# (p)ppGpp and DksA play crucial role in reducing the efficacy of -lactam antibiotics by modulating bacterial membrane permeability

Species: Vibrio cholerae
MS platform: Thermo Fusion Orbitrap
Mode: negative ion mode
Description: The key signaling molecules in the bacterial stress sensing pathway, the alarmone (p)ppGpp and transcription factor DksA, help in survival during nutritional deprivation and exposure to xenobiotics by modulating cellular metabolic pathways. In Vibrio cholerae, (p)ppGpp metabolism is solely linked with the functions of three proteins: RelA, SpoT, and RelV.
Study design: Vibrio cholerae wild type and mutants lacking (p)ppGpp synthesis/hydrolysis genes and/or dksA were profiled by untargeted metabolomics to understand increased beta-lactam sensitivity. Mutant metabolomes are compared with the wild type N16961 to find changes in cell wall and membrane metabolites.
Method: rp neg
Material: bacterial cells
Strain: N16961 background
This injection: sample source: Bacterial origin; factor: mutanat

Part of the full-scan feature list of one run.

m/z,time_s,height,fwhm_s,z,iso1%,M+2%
314.988,686,8.1e3,39,-,-,-
231.006,686,8.1e3,46,-,-,-
206.989,686,8.0e3,94,-,-,-
581.023,686,7.0e3,37,-,-,-
647.015,686,6.7e3,25,-,-,-
269.212,686,6.7e3,9,-,-,-
374.990,686,6.3e3,23,-,-,-
511.002,686,6.0e3,30,-,-,-
229.108,686,5.8e3,27,-,-,-
547.001,686,5.5e3,18,-,-,-
607.021,686,5.4e3,14,-,-,-
312.992,686,5.3e3,14,-,-,-
337.029,687,1.5e4,115,-,-,-
332.998,687,1.1e4,48,-,-,-
369.035,687,9.8e3,44,-,-,-
90.995,687,8.3e3,14,-,-,-
331.002,687,7.8e3,57,-,-,-
436.987,687,7.3e3,20,-,-,-
427.002,687,6.0e3,11,-,-,-
688.266,687,5.9e3,18,-,-,-
598.996,687,5.6e3,12,-,-,-
344.997,687,5.6e3,14,-,-,-
329.004,687,5.4e3,35,-,-,-
434.990,687,5.2e3,18,-,-,-
629.024,687,4.6e3,25,-,-,-
551.261,689,2.8e4,9,-,-,-
180.989,689,2.0e4,101,-,-,-
704.487,689,1.5e4,21,1,39,-
465.018,689,9.0e3,68,-,-,-
171.066,689,7.0e3,23,-,-,-
463.022,689,5.8e3,44,-,-,-
443.248,691,3.4e4,11,1,26,-
788.418,691,1.6e4,32,1,60,-
489.253,691,1.6e4,7,-,-,-
294.982,691,1.5e4,73,-,-,-
283.001,691,1.1e4,101,-,-,-
257.005,691,9.0e3,83,-,-,-
615.009,691,8.0e3,51,-,-,-
114.990,691,6.9e3,46,-,-,-
563.015,691,6.9e3,36,-,-,-
565.012,691,6.5e3,37,-,-,-
339.123,691,6.0e3,12,-,-,-
394.995,691,6.0e3,21,-,-,-
377.004,691,5.2e3,12,-,-,-
751.488,693,3.4e4,37,1,46,-
265.011,693,7.4e3,85,-,-,-
347.014,693,7.1e3,64,-,-,-
174.999,693,6.7e3,44,-,-,-
403.021,693,4.8e3,18,-,-,-
305.023,695,1.7e4,94,-,-,-
162.999,695,1.2e4,105,-,-,-
338.989,695,1.0e4,76,-,-,-
208.984,695,9.2e3,92,-,-,-
318.983,695,7.6e3,52,-,-,-
382.995,695,7.5e3,98,-,-,-
269.006,695,7.3e3,73,-,-,-
92.008,695,7.2e3,69,-,-,-
137.035,695,6.7e3,25,-,-,-
325.009,695,6.7e3,16,-,-,-
545.025,695,5.9e3,27,-,-,-
399.026,695,5.6e3,23,-,-,-
313.176,696,1.8e4,23,-,-,-
245.002,696,1.6e4,98,-,-,-
251.093,696,1.2e4,55,-,-,-
190.994,696,1.0e4,69,-,-,-
319.039,696,9.1e3,62,-,-,-
533.005,696,9.0e3,59,-,-,-
269.002,696,8.3e3,80,-,-,-
188.998,696,8.2e3,96,-,-,-
583.039,696,8.0e3,57,-,-,-
540.992,696,7.5e3,55,-,-,-
493.011,696,7.0e3,28,-,-,-
431.032,696,6.3e3,12,-,-,-
511.021,696,6.0e3,11,-,-,-
361.010,696,5.0e3,11,-,-,-
128.950,698,2.3e4,44,-,-,-
353.216,698,2.3e4,43,-,-,-
117.919,698,2.2e4,44,-,-,-
132.942,698,1.8e4,28,-,-,-
303.200,698,1.7e4,14,-,-,-
192.989,698,1.7e4,76,-,-,-
155.010,698,1.5e4,89,-,-,-
268.986,698,1.2e4,108,-,-,-
236.999,698,1.1e4,69,-,-,-
335.014,698,1.1e4,68,-,-,-
170.987,698,1.1e4,98,-,-,-
233.004,698,9.7e3,98,-,-,-
333.018,698,9.1e3,60,-,-,-
288.992,698,9.0e3,71,-,-,-
224.996,698,8.9e3,99,-,-,-
145.923,698,8.9e3,30,-,-,-
289.008,698,8.8e3,105,-,-,-
90.994,698,8.8e3,74,-,-,-
230.986,698,8.4e3,85,-,-,-
513.018,698,7.3e3,91,-,-,-
186.999,698,6.9e3,71,-,-,-
98.939,700,2.1e4,44,-,-,-
82.954,700,2.1e4,39,-,-,-
367.231,700,2.0e4,18,-,-,-
159.007,700,1.5e4,94,-,-,-
387.026,700,1.5e4,69,-,-,-
94.995,700,1.5e4,94,-,-,-
730.540,700,1.3e4,25,-,-,-
255.026,700,1.3e4,114,-,-,-
102.932,700,1.2e4,52,-,-,-
385.010,700,1.2e4,66,-,-,-
574.423,700,1.1e4,7,-,-,-
420.992,700,9.8e3,60,-,-,-
458.989,700,9.3e3,46,-,-,-
419.032,700,8.9e3,101,-,-,-
572.998,700,8.7e3,41,-,-,-
227.011,700,8.3e3,96,-,-,-
481.012,700,8.1e3,85,-,-,-
334.994,700,8.1e3,14,-,-,-
500.999,700,8.1e3,59,-,-,-
84.951,700,7.3e3,32,-,-,-
774.475,700,7.1e3,29,-,-,-
702.472,700,6.5e3,16,-,-,-
236.996,700,6.3e3,14,-,-,-
583.002,700,6.2e3,43,-,-,-
416.999,700,6.1e3,62,-,-,-
130.983,702,2.9e4,60,-,-,-
746.453,702,2.6e4,27,1,36,36
717.528,702,2.1e4,20,-,-,-
114.934,702,1.8e4,83,-,-,-
802.473,702,1.5e4,23,-,-,-
336.994,702,1.4e4,55,-,-,-
250.995,702,1.4e4,73,-,-,-
351.009,702,1.3e4,66,-,-,-
218.989,702,1.3e4,41,-,-,-
191.014,702,1.3e4,73,-,-,-
204.993,702,1.2e4,21,-,-,-
775.548,702,1.1e4,34,-,-,-
350.989,702,9.9e3,60,-,-,-
673.482,702,8.4e3,52,-,-,-
301.012,702,8.2e3,59,-,-,-
475.175,702,7.5e3,11,-,-,-
432.992,702,6.4e3,71,-,-,-
469.158,703,1.3e4,12,-,-,-
722.508,703,1.3e4,30,-,-,-
319.003,703,1.2e4,89,-,-,-
200.998,703,1.2e4,92,-,-,-
222.984,703,1.2e4,50,-,-,-
127.001,703,1.0e4,91,-,-,-
892.455,703,9.4e3,13,-,-,-
870.461,703,8.4e3,9,-,-,-
202.994,703,6.9e3,92,-,-,-
388.986,703,6.8e3,27,-,-,-
242.986,703,6.0e3,25,-,-,-
718.540,705,3.6e4,25,1,43,-
813.490,705,3.0e4,21,-,-,-
146.923,705,2.0e4,48,-,-,-
773.471,705,2.0e4,25,-,-,-
619.435,705,1.9e4,21,1,34,-
418.996,705,1.1e4,112,-,-,-
386.990,705,9.8e3,107,-,-,-
128.997,705,7.3e3,82,-,-,-
660.461,705,7.1e3,9,-,-,-
348.993,705,6.5e3,20,-,-,-
235.000,705,6.2e3,32,-,-,-
380.999,705,5.9e3,27,-,-,-
759.518,707,3.4e4,50,1,56,-
183.066,707,3.3e4,83,-,-,-
886.438,707,2.3e4,18,1,44,-
671.466,707,2.0e4,29,-,-,-
850.483,707,1.7e4,16,1,48,-
133.923,707,1.7e4,41,-,-,-
788.478,707,1.7e4,21,-,-,-
212.996,707,1.3e4,112,-,-,-
849.445,707,1.2e4,14,-,-,-
118.992,707,1.2e4,60,-,-,-
775.551,707,1.1e4,9,-,-,-
639.247,707,1.1e4,7,-,-,-
272.981,707,1.1e4,78,-,-,-
828.488,707,9.6e3,13,-,-,-
954.426,707,9.5e3,14,-,-,-
387.115,707,8.5e3,43,-,-,-
814.437,707,8.1e3,16,-,-,-
322.977,707,5.2e3,11,-,-,-
844.466,709,3.0e4,16,1,48,-
159.979,709,2.6e4,62,-,-,-
173.926,709,1.8e4,32,-,-,-
912.454,709,1.5e4,16,1,57,-
254.990,709,1.4e4,76,-,-,-
129.936,709,1.3e4,30,-,-,-
286.996,709,1.1e4,71,-,-,-
150.999,709,9.8e3,82,-,-,-
304.987,709,9.1e3,115,-,-,-
182.989,709,8.6e3,11,-,-,-
455.143,709,8.4e3,14,-,-,-
274.996,709,8.4e3,50,-,-,-
130.929,709,8.2e3,20,-,-,-
272.959,709,7.8e3,30,-,-,-
855.462,709,7.0e3,14,-,-,-
160.976,711,3.1e4,48,-,-,-
356.924,711,2.5e4,29,-,-,-
168.989,711,1.9e4,62,-,-,-
814.494,711,1.5e4,23,-,-,-
875.461,711,1.2e4,14,-,-,-
441.127,711,1.1e4,20,-,-,-
